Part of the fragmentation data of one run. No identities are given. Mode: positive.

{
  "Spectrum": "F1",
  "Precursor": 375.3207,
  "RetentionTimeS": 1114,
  "mz_array": [135.0829, 149.0283, 155.0879, 172.0739, 188.1219, 205.1852, 211.1745, 229.2360, 253.1764, 263.2282, 270.2772, 291.0221, 293.2575, 316.2843, 319.1133, 320.2293, 330.2575, 333.2729, 347.4039, 348.3601, 357.2835, 358.3155],
  "intensity_array": [7, 8, 8, 14, 23, 11, 8, 8, 9, 8, 9, 9, 20, 69, 89, 9, 9, 9, 23, 7, 100, 24]
}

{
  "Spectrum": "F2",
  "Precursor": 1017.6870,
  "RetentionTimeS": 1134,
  "mz_array": [427.2920, 460.3203, 478.4435, 496.4060, 504.4006, 510.4502, 518.4573, 520.6135, 522.3707, 536.3289, 625.4858, 679.6334, 733.2990, 767.6376, 789.8033, 856.4485, 871.3122, 916.4265, 931.6750, 958.4813, 987.3398, 999.6705],
  "intensity_array": [3, 5, 16, 100, 13, 4, 3, 3, 95, 7, 40, 8, 5, 4, 4, 5, 3, 3, 7, 5, 3, 7]
}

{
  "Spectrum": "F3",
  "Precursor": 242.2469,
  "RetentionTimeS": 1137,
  "mz_array": [95.1331, 109.0222, 119.0675, 121.0314, 131.0775, 133.0499, 135.0868, 145.1028, 147.0735, 149.0846, 159.1135, 161.0871, 173.0990, 175.1523, 184.1263, 187.1902, 201.1656, 206.1680, 207.1496, 215.2225, 224.2153, 225.1843],
  "intensity_array": [10, 10, 9, 22, 16, 9, 18, 32, 37, 18, 38, 50, 76, 14, 10, 89, 25, 7, 24, 39, 38, 100]
}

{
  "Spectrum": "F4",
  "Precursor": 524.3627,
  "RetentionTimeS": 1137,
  "mz_array": [184.0733, 185.0769, 186.0776, 506.3513],
  "intensity_array": [100, 18, 14, 2]
}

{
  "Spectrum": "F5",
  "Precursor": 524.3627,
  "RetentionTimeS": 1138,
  "mz_array": [184.0486, 185.0310, 186.0512, 273.3420, 464.4450, 496.5024, 504.4847, 506.4624, 507.4222],
  "intensity_array": [100, 22, 13, 2, 3, 2, 2, 69, 4]
}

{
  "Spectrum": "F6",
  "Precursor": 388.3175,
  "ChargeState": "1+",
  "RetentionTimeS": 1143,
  "mz_array": [155.0050, 230.2677, 236.0881, 247.1738, 266.2537, 272.2976, 274.1722, 283.2049, 309.1797, 312.3090, 315.2074, 325.2051, 328.3146, 329.2228, 332.2130, 343.3103, 344.3615, 346.2656, 358.2269, 360.9753, 370.3850, 371.3185],
  "intensity_array": [6, 6, 7, 12, 5, 7, 13, 9, 10, 7, 9, 17, 18, 14, 19, 38, 8, 16, 13, 9, 80, 100]
}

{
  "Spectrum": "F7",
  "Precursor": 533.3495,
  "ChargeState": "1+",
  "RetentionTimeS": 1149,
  "mz_array": [157.0715, 178.1011, 272.0990, 341.2972, 355.3475, 391.3911, 392.3160, 405.7128, 415.4343, 432.4093, 445.3235, 451.1251, 459.4081, 467.3329, 473.3010, 475.3645, 487.2494, 488.4191, 497.5905, 515.4092, 516.3914, 525.1291],
  "intensity_array": [4, 4, 5, 4, 5, 7, 100, 7, 5, 19, 5, 5, 9, 5, 18, 4, 25, 43, 4, 38, 11, 14]
}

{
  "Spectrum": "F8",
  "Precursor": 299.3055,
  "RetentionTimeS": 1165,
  "mz_array": [95.0976, 123.0811, 135.1178, 151.1013, 178.1599, 183.0034, 199.1158, 203.1942, 211.2497, 215.2468, 239.1638, 242.2220, 243.2634, 244.2188, 251.3178, 254.3112, 257.2773, 264.2880, 267.2093, 271.2776, 281.2967, 282.2484],
  "intensity_array": [9, 5, 9, 4, 5, 8, 10, 4, 5, 5, 4, 8, 7, 17, 5, 28, 7, 23, 22, 18, 100, 31]
}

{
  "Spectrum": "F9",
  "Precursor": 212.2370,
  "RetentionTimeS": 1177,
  "mz_array": [97.1040, 111.1164, 114.0791, 128.0364, 139.0281, 156.1309, 177.0939, 178.0182, 194.0832, 195.1032, 212.2350],
  "intensity_array": [2, 3, 5, 4, 2, 5, 54, 4, 7, 100, 21]
}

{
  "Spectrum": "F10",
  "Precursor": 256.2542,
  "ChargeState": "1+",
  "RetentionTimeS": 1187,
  "mz_array": [150.1174, 219.2268, 220.2325, 221.2177, 238.2553, 239.2293],
  "intensity_array": [2, 6, 7, 49, 13, 100]
}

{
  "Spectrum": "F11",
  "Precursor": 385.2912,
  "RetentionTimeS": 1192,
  "mz_array": [169.9847, 195.2198, 203.1908, 213.2514, 217.1210, 241.2219, 247.2661, 255.1955, 273.0452, 282.1297, 300.2771, 301.2796, 311.2441, 315.2864, 322.3937, 325.2235, 329.1983, 338.3334, 341.3519, 357.4085, 367.3109, 368.2189],
  "intensity_array": [9, 6, 7, 6, 8, 16, 6, 12, 36, 7, 24, 7, 15, 5, 10, 12, 6, 7, 7, 9, 100, 16]
}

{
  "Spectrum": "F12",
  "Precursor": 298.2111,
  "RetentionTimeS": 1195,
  "mz_array": [81.0535, 88.1189, 111.0611, 123.1603, 169.1142, 220.1817, 221.2148, 239.2375, 242.1378, 245.1901, 253.2482, 262.1415, 263.1967, 270.3087, 280.2182, 281.2688, 282.0828],
  "intensity_array": [2, 3, 2, 4, 2, 3, 4, 17, 2, 6, 13, 5, 12, 2, 100, 31, 3]
}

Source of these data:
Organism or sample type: Homo sapiens
MS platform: LTQ Orbitrap Velos
Sample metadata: material: Calu-3 2B4 cells; method: lipidomics, positive mode; time: 7 hours; treatment: icMERS-CoV infection
Data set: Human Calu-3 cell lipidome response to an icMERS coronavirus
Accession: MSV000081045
